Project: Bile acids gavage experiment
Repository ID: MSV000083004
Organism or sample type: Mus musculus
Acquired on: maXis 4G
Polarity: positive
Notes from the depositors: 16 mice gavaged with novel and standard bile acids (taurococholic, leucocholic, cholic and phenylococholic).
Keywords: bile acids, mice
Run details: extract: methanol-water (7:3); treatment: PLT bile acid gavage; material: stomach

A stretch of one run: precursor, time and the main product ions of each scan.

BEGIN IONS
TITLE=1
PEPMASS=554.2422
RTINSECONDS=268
110.0760 9
112.0881 6
129.1049 9
148.0048 6
169.1292 8
175.0458 6
207.0639 7
219.0755 6
245.9473 5
354.1719 6
370.8816 6
399.0666 6
430.7661 6
500.2187 6
518.2287 11
524.2314 6
526.1462 6
534.2318 6
536.2300 44
537.2317 14
552.2323 40
554.2440 100
END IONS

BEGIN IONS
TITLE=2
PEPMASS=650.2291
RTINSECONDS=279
367.1087 3
554.2429 100
555.2465 33
556.2464 9
572.2504 11
573.2576 7
END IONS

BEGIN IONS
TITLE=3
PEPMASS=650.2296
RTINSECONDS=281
554.2444 100
555.2473 32
556.2501 10
557.2455 3
560.2563 2
572.2564 12
573.2535 3
END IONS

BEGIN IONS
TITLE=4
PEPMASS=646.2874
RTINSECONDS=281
554.2440 100
555.2437 18
556.2538 4
557.2502 2
572.2527 13
573.2675 2
644.0134 3
END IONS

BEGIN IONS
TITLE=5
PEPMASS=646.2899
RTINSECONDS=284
135.0047 2
177.0504 2
462.2672 2
469.2600 2
554.1465 3
554.2424 100
555.2393 16
556.2532 4
557.2263 3
560.2723 2
572.2563 13
573.2682 2
644.0231 4
END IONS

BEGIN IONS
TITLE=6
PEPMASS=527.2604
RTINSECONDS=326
144.0941 7
149.0125 4
185.0751 4
213.1600 5
215.1911 4
250.1796 4
256.1573 6
331.0714 4
332.0925 4
355.2627 12
356.2733 6
411.0317 4
424.3084 4
431.2760 100
432.2760 42
433.2803 11
443.7993 4
447.1622 4
449.2770 9
END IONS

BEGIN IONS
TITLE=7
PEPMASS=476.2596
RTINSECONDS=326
119.0915 6
135.1190 6
145.1034 10
154.1687 5
200.0766 5
203.0222 5
227.1813 5
245.1535 6
258.9477 7
337.2537 6
355.2155 9
355.2637 100
356.2667 43
381.8078 5
385.0988 6
413.2474 6
432.2912 11
447.2433 16
449.2506 6
465.2493 64
466.2508 18
467.2436 6
END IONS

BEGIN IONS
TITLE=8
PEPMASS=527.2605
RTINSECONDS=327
197.1384 6
203.0232 5
204.1321 5
218.0320 5
221.0536 5
228.1473 6
262.1142 5
295.1125 5
322.8397 5
331.0848 13
351.1742 5
355.0447 6
357.2934 6
363.8770 6
371.9815 4
382.3844 5
415.1308 6
425.9826 5
431.1825 5
431.2745 100
432.2814 31
433.2768 5
END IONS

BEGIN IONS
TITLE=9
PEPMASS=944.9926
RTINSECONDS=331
104.0575 53
137.0874 65
173.0948 54
201.1267 53
213.1267 63
242.1575 61
275.1341 50
282.2041 48
301.1182 50
367.2254 46
438.1673 65
470.2379 46
513.2646 83
600.1979 60
672.7693 54
710.3311 45
735.3173 56
764.4915 54
872.6453 78
880.7337 60
944.9896 100
END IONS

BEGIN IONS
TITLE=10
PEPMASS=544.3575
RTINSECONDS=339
97.0728 4
103.0624 4
137.1357 5
239.1192 4
320.0985 4
341.8600 4
344.6603 4
382.1498 4
383.2196 4
398.8152 6
413.2735 16
426.8297 4
431.2750 4
432.2827 5
437.1812 4
453.9512 4
454.9484 5
472.8936 4
483.4777 6
526.3480 9
527.3564 4
544.3563 100
END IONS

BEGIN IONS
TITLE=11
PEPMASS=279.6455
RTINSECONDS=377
86.1046 7
104.1107 21
112.9961 17
125.0035 32
131.0061 9
136.9341 9
146.9980 10
149.0143 14
154.9411 9
167.0391 8
168.9261 7
181.0273 20
184.0741 100
198.9647 9
203.9358 14
204.9492 6
210.0872 7
213.9229 10
216.9772 21
227.1319 8
228.9818 10
240.0960 29
END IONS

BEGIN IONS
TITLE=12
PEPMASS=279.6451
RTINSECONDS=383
86.0996 10
93.0772 5
95.0903 5
104.1107 35
112.9933 15
125.0021 19
131.0025 7
136.9330 6
149.0148 8
154.9428 7
162.9505 7
163.0193 7
167.0231 9
172.9521 10
184.0744 100
185.0733 8
190.9634 23
198.9669 8
203.9384 7
216.9795 32
228.9783 19
246.9920 6
END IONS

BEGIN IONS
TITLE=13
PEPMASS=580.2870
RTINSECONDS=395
104.1108 100
105.1130 9
162.9492 8
172.9504 7
184.0772 7
198.9662 7
216.9776 38
254.9939 8
286.0329 17
295.1563 7
331.2188 13
432.1885 6
437.1874 10
449.1979 6
459.2445 6
460.2435 6
467.2024 10
478.2571 15
496.2702 15
518.3160 8
534.2787 9
580.2908 7
END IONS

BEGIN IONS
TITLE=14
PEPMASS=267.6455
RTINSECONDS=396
86.1037 10
104.1114 39
112.9937 18
125.0024 18
131.0020 16
136.9335 12
149.0132 39
162.9462 12
163.0197 8
163.9521 7
167.0268 11
172.9583 16
180.9651 7
184.0755 100
185.0778 11
190.9648 38
198.9695 20
210.9688 9
216.9789 47
228.9819 22
246.9951 13
254.9915 7
END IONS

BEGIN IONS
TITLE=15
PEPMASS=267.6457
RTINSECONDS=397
86.1009 6
102.0954 11
104.1105 32
105.1172 7
112.9946 36
125.0022 16
131.0023 8
135.9168 7
149.0160 19
154.9418 7
162.9485 34
167.0233 13
174.9026 6
184.0724 100
190.9641 25
192.9656 7
198.9734 21
203.9436 7
216.9759 30
228.9776 17
240.1012 15
253.1283 7
END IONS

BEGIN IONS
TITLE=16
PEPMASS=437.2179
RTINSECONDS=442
95.0892 3
107.0889 4
135.0015 7
148.9413 4
154.9577 6
155.0381 4
165.0102 5
245.0986 3
281.8349 4
317.1786 71
318.1785 20
319.1887 7
331.2130 3
335.1886 100
336.1917 11
337.1883 7
353.1924 5
359.2207 3
361.1927 3
367.1867 6
391.2296 4
END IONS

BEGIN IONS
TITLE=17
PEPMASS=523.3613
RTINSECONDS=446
104.1102 10
106.0535 8
121.1136 6
135.0002 8
155.0093 14
173.0224 22
184.0746 16
195.0004 6
195.0599 6
196.1116 20
217.1149 7
238.0990 6
260.0558 7
267.2700 6
317.1819 7
322.2055 10
335.1915 7
341.3046 100
347.2335 7
372.2408 19
391.2236 7
421.2653 13
END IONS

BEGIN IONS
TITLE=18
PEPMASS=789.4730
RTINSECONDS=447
179.1088 4
181.1226 5
184.0734 100
185.0773 25
186.0798 8
239.1624 5
317.1810 12
325.2311 5
335.1868 27
337.1768 5
364.9207 7
375.2455 12
391.2131 21
393.2190 4
437.2097 9
514.8365 6
584.1443 5
605.5417 5
606.5791 5
663.4818 5
690.2668 5
746.4124 4
END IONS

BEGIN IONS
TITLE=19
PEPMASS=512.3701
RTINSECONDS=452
112.0324 20
121.1035 5
135.0042 5
135.1219 8
167.0258 9
181.0837 8
223.0497 61
230.1342 78
237.2207 27
293.1764 5
311.1896 40
311.2589 10
312.1962 17
329.1968 34
330.1985 6
348.2406 100
348.7410 34
349.2433 14
367.2133 37
368.2204 9
385.2237 32
386.2261 7
END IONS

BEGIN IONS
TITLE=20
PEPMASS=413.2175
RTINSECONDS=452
81.0791 3
112.9987 3
149.0164 5
167.0224 4
172.0137 3
177.0024 4
215.0686 3
221.1507 3
223.0451 3
260.0718 4
270.1631 3
283.8707 3
293.1747 28
294.1812 4
311.1871 100
312.1471 3
312.1915 16
313.1798 5
313.2035 6
329.1978 74
330.1985 10
331.2046 3
END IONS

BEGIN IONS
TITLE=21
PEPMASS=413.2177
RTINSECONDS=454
92.0620 4
98.9884 3
119.0363 5
131.0055 8
168.0485 4
183.0178 3
213.1189 3
261.1570 4
293.1442 3
293.1777 25
294.1846 6
311.1892 100
312.1949 21
313.1895 6
319.1934 4
324.8882 3
329.2000 64
330.2027 9
331.2036 6
343.1884 5
348.1858 3
368.8840 3
END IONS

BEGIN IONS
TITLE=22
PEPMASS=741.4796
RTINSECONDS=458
181.0862 7
184.0719 37
224.0914 6
293.1779 18
311.1865 100
312.1910 13
329.1989 39
330.2088 9
333.1987 7
337.2022 7
343.1761 6
345.2060 11
367.2144 71
368.2216 8
385.2273 10
387.2594 6
413.1702 7
413.2148 52
419.2545 7
465.1866 7
478.3325 16
603.4317 14
END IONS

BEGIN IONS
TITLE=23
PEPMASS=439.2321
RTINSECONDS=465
145.1028 3
165.0546 3
179.1116 3
208.0570 3
236.1077 2
243.1434 3
291.1100 3
319.1949 31
319.2921 2
320.1864 3
321.1983 3
321.2311 3
326.1085 3
337.2045 100
338.2054 31
339.2087 3
355.2130 12
356.2229 6
394.2350 3
END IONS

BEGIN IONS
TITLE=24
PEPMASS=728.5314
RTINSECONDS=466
374.2567 37
374.7579 16
375.2592 5
377.2644 100
378.2676 13
551.3953 2
END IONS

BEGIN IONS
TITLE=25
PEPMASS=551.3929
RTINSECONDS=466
95.0919 3
109.1047 3
131.0035 3
149.0132 7
167.0241 9
197.1205 20
206.1256 14
223.0490 2
243.1432 38
244.1483 3
263.2349 10
319.1925 5
337.2048 29
337.2711 4
338.2038 6
355.2144 4
374.2560 100
374.7581 44
375.2616 14
375.7605 3
393.2288 10
394.2339 3
END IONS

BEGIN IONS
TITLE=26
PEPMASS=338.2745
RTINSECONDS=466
79.0586 32
81.0734 29
91.0588 41
93.0747 30
94.0814 8
95.0906 100
96.0925 16
97.0715 10
105.0748 61
106.0788 9
107.0914 35
109.1068 30
118.0820 9
119.0680 7
119.0887 27
121.1056 11
131.0864 8
133.1034 16
135.1211 12
137.1427 7
147.1209 25
151.1526 7
END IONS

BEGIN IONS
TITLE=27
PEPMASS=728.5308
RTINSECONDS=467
374.2562 41
374.7579 18
375.2594 5
377.2640 100
378.2674 13
551.3956 2
END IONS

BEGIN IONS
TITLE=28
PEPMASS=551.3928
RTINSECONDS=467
112.0317 4
123.1192 4
137.1384 3
149.0133 11
149.1358 3
167.0233 12
197.1189 23
206.1237 17
223.0448 4
243.1429 34
245.2296 4
263.2370 8
264.2390 4
319.1920 5
337.2024 32
337.2747 6
338.2080 5
355.2163 6
374.2566 100
374.7579 41
375.2570 12
393.2316 12
END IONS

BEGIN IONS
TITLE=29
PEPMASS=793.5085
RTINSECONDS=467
184.0773 8
319.1923 12
320.1978 3
337.2026 100
338.2078 14
355.2141 14
356.2140 4
393.2265 72
394.2314 17
395.2313 2
437.1929 2
439.2328 30
440.2379 8
END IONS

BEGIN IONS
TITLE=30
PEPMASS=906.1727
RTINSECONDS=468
247.0113 3
319.1729 3
374.2544 100
374.7574 43
375.2617 15
375.7493 3
376.2542 10
376.7544 2
377.2617 9
388.7562 3
399.1619 3
461.2059 3
505.2455 8
509.2090 3
549.2340 4
551.2488 16
551.3931 42
551.8956 37
552.2531 5
552.3092 3
552.3981 11
623.3362 3
END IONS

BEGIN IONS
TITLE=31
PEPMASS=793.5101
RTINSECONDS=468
135.0050 3
147.0976 3
184.0768 11
319.1904 20
337.2029 100
338.2090 19
339.2022 3
355.2123 18
356.2340 5
361.2262 3
377.2535 4
391.2392 3
393.2299 100
394.2341 28
437.1918 7
439.2340 39
440.2339 23
441.2029 4
441.2363 4
441.2909 3
606.5912 3
651.5267 4
END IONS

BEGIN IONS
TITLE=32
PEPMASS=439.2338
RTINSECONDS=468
147.0877 4
151.0412 3
173.0539 3
177.0924 3
179.0659 3
219.1043 4
261.0947 4
311.1693 4
319.1945 50
320.1971 5
321.1978 7
332.7624 4
337.1414 6
337.2026 100
338.1549 3
338.2032 23
339.2031 4
339.2870 4
340.2160 4
355.2098 17
356.2228 4
360.2321 4
END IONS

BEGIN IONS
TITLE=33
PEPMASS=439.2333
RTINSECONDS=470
115.9770 3
125.0115 3
163.1590 3
167.0260 4
177.1653 3
190.9557 3
208.0604 3
228.9712 3
239.0865 5
309.1243 3
314.1723 3
319.1904 31
320.1949 4
325.2109 3
337.1494 6
337.2043 100
338.1383 3
338.2090 27
339.2079 12
355.2111 19
357.2058 3
364.2149 3
END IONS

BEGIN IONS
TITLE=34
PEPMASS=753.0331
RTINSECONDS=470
184.0785 34
191.1130 6
193.0836 8
205.1416 8
221.1402 8
246.2317 6
332.9500 10
337.1992 12
377.2643 28
393.2404 9
395.1714 7
397.1712 10
397.2204 7
399.1903 7
399.2235 8
400.9350 6
401.2636 100
402.2617 24
439.2322 7
478.3289 16
649.4694 7
693.4364 7
END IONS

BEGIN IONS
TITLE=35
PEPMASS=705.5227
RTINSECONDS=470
105.0746 4
137.1380 5
163.1436 4
184.0750 100
185.0844 7
195.1732 4
263.2384 5
279.2737 4
313.2710 4
332.2926 4
348.7412 5
349.2379 8
350.1751 5
351.2490 27
352.2702 4
353.1140 5
353.1539 7
354.2754 5
355.1737 5
377.2633 80
378.2708 16
421.2691 5
END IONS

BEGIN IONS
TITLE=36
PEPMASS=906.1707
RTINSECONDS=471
374.2563 100
374.7590 44
375.2604 12
375.7658 5
376.2593 4
505.2462 5
551.2477 8
551.3955 56
551.8974 47
552.2524 3
552.3980 16
552.9030 6
553.3888 3
END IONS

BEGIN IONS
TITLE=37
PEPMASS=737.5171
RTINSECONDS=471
184.0748 30
245.2285 18
246.2288 5
263.2365 33
264.2371 12
335.1661 12
337.2729 16
355.2866 5
377.2621 47
378.2701 100
379.2695 66
380.2726 36
383.1703 4
383.7434 6
384.2321 4
385.1889 7
409.1537 5
409.2007 21
411.2000 29
412.2087 9
413.2095 7
734.5704 7
END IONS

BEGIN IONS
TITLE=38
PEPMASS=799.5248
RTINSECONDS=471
184.0752 19
337.2043 3
338.2130 2
341.1985 3
377.2649 100
378.2668 19
379.2703 4
397.2201 2
445.2198 3
END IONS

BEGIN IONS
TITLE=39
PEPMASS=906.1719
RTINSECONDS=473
374.2566 100
374.7605 41
375.2647 6
376.7619 3
377.2658 5
396.2715 3
461.2201 3
503.2109 5
505.2510 8
548.2957 5
549.2561 2
550.8856 5
551.2432 13
551.3950 48
551.8965 28
552.1295 2
552.2498 8
552.3978 20
552.8444 3
552.8987 8
553.9004 4
627.5320 3
END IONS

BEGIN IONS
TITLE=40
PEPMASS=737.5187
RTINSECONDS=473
184.0751 38
185.0758 12
245.2220 19
263.2336 23
337.1743 6
337.2638 13
377.2645 91
378.2678 93
379.2679 100
380.2751 36
381.1856 13
381.2209 8
381.2787 6
383.1630 18
383.1994 12
385.1621 11
409.2025 15
411.2050 31
412.2018 8
413.1972 14
734.5585 6
735.5751 11
END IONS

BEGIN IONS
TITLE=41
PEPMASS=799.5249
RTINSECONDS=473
90.9829 8
101.0649 3
135.0103 3
184.0737 18
185.0782 3
242.9267 3
259.0309 4
339.2101 4
354.2059 3
355.2065 3
362.9953 2
377.1791 5
377.2654 100
377.8934 2
378.2725 16
379.2813 4
383.2056 3
397.2276 4
441.2723 3
443.2210 3
449.1458 2
511.2206 2
END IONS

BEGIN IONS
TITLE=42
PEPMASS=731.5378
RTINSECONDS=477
184.0743 35
185.0773 3
377.2631 100
378.2669 22
379.2698 3
END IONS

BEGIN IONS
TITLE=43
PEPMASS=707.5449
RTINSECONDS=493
133.0868 4
184.0684 28
185.0720 4
273.1172 4
289.1392 4
307.0993 4
351.1795 8
353.2674 38
354.2694 14
362.2648 4
368.2161 4
374.1856 4
375.2399 4
377.2414 83
377.2691 100
378.2427 16
378.2807 22
379.2584 12
379.2905 13
412.8024 6
485.2445 4
684.4120 5
END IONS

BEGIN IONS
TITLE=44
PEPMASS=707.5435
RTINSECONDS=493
184.0714 14
185.0186 2
185.0868 2
315.1962 3
351.2458 3
353.2633 41
354.2661 14
377.2636 100
378.2673 22
379.2772 17
END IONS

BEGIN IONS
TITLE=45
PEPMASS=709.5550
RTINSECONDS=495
184.0735 2
351.2492 4
353.2648 100
354.2639 26
377.2614 17
378.2713 4
379.2794 81
380.2796 17
END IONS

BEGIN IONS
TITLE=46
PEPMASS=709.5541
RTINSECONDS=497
184.0759 7
185.0742 4
186.0753 3
240.9235 4
350.2094 3
351.2523 3
353.1450 5
353.1988 3
353.2644 100
354.2679 15
355.1560 2
355.2697 5
377.2737 3
379.2790 81
380.2867 20
END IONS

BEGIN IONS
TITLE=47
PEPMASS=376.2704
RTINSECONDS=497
93.0745 16
95.0906 19
107.0890 11
121.1049 33
131.0054 25
135.1182 53
137.1354 19
140.1155 11
149.0145 18
149.1354 21
163.1512 14
167.0230 16
223.0496 100
247.2410 45
265.2529 88
266.2532 13
321.2055 15
339.2185 54
339.2871 68
340.2178 16
340.2851 15
357.2295 28
END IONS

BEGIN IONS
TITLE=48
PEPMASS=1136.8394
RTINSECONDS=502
317.1160 5
423.1590 5
505.2050 5
528.3177 5
721.4661 6
778.5237 9
780.5521 100
781.5563 60
782.4885 5
782.5791 13
784.5758 5
818.5861 5
832.6196 6
END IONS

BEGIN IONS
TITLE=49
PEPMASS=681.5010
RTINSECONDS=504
181.0640 4
184.0806 9
196.0683 4
197.0760 9
201.0964 4
251.1238 4
305.1660 4
323.1444 18
325.2106 100
326.2188 30
327.1725 6
331.2173 4
349.2311 4
379.2747 4
380.2727 4
404.7299 3
END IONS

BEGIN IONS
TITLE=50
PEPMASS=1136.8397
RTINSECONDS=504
104.1124 5
247.0923 7
379.2739 10
449.2994 5
464.3224 5
689.7453 5
721.4940 9
780.4871 7
780.5473 100
781.5508 51
782.5560 8
783.5551 5
1099.2129 6
1111.6488 6
END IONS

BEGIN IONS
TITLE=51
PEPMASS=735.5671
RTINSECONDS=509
125.0008 2
147.1011 2
184.0739 100
185.0779 9
186.0787 2
211.0952 2
377.2617 4
379.2804 54
380.2829 12
381.2810 2
END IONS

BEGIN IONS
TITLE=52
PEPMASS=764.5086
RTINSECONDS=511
135.0101 4
147.1045 3
164.0039 2
184.0736 100
185.0768 12
186.0760 13
187.0820 4
339.2970 2
625.5036 5
760.5687 3
761.5979 2
END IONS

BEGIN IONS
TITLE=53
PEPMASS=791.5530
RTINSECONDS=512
103.0759 3
125.0114 3
133.0908 4
138.1334 5
146.9827 3
151.1490 3
164.0096 4
184.0746 100
185.0765 11
186.0816 4
247.2301 3
263.2341 3
435.0802 3
435.2627 2
461.2651 2
605.4091 3
605.5476 11
606.5438 5
623.5002 2
650.5246 4
651.5287 4
780.5746 2
END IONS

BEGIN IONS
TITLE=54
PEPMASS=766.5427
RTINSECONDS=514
120.0983 4
123.1202 4
124.1308 4
133.0867 4
134.9998 5
146.9847 13
164.0107 11
180.0523 4
184.0735 100
185.0794 8
185.1343 4
186.0791 7
191.1249 6
270.9742 4
343.2066 4
381.2053 4
435.2598 6
575.5234 4
623.5160 4
624.5014 5
625.5083 7
627.5317 10
END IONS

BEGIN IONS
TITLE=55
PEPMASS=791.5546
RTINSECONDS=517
86.1013 4
91.0610 4
109.1031 3
135.0042 3
146.9822 6
164.0068 3
180.0701 3
184.0729 100
185.0770 16
223.0919 3
242.1510 3
246.9441 3
354.2661 3
597.4761 6
599.5429 3
604.5487 3
605.5495 15
606.5545 5
649.5034 3
650.5235 3
780.5421 3
788.5953 4
END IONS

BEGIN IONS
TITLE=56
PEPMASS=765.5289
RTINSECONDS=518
125.0061 5
133.0914 8
134.0886 6
135.0034 7
164.0104 11
181.0512 5
184.0736 100
185.0771 25
186.0785 6
191.1232 5
203.1745 7
236.1626 5
271.1528 5
296.8809 6
385.2643 5
451.2168 5
597.4857 8
623.5007 9
625.5031 6
627.5280 11
638.7166 7
707.4911 5
END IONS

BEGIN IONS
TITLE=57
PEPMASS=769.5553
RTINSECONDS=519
135.0122 8
146.9852 6
149.1373 5
165.0546 5
179.0678 5
184.0759 100
222.2270 6
226.9527 8
299.1782 5
339.2853 6
341.2982 9
345.1975 6
377.2229 5
385.2734 6
461.2641 5
548.7791 6
625.5042 9
626.5198 9
627.5368 14
628.5426 6
727.4263 5
758.5698 13
END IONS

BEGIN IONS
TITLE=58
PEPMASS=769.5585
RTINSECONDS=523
129.0765 6
133.0934 6
135.0114 6
145.9993 5
146.9751 6
160.1079 6
177.1154 14
184.0722 100
185.0762 14
237.1107 6
307.1596 8
625.5060 7
627.5314 17
628.5439 7
629.5436 10
631.5792 9
691.4302 7
721.4799 9
732.5450 8
753.5970 6
758.5994 11
767.4456 6
END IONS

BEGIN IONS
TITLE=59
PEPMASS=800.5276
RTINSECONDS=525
89.0605 6
117.0925 6
125.0079 6
129.0886 6
133.0872 7
146.9815 32
147.1033 9
162.0614 6
163.1386 6
176.0625 11
184.0732 100
185.0761 13
239.2238 6
313.2775 7
335.1438 6
515.2054 6
611.4786 6
621.4850 12
721.4720 7
743.4858 6
745.4756 17
746.4960 8
END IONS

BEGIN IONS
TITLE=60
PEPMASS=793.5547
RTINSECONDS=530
147.0997 20
177.0893 7
184.0737 100
187.0715 6
195.1217 10
197.0834 8
221.1653 7
267.1866 6
290.1940 10
352.2882 5
425.2928 6
480.1872 5
498.8770 6
605.5578 16
606.5443 14
651.2877 6
722.4082 5
762.3352 5
780.5563 7
790.5520 12
791.5369 9
END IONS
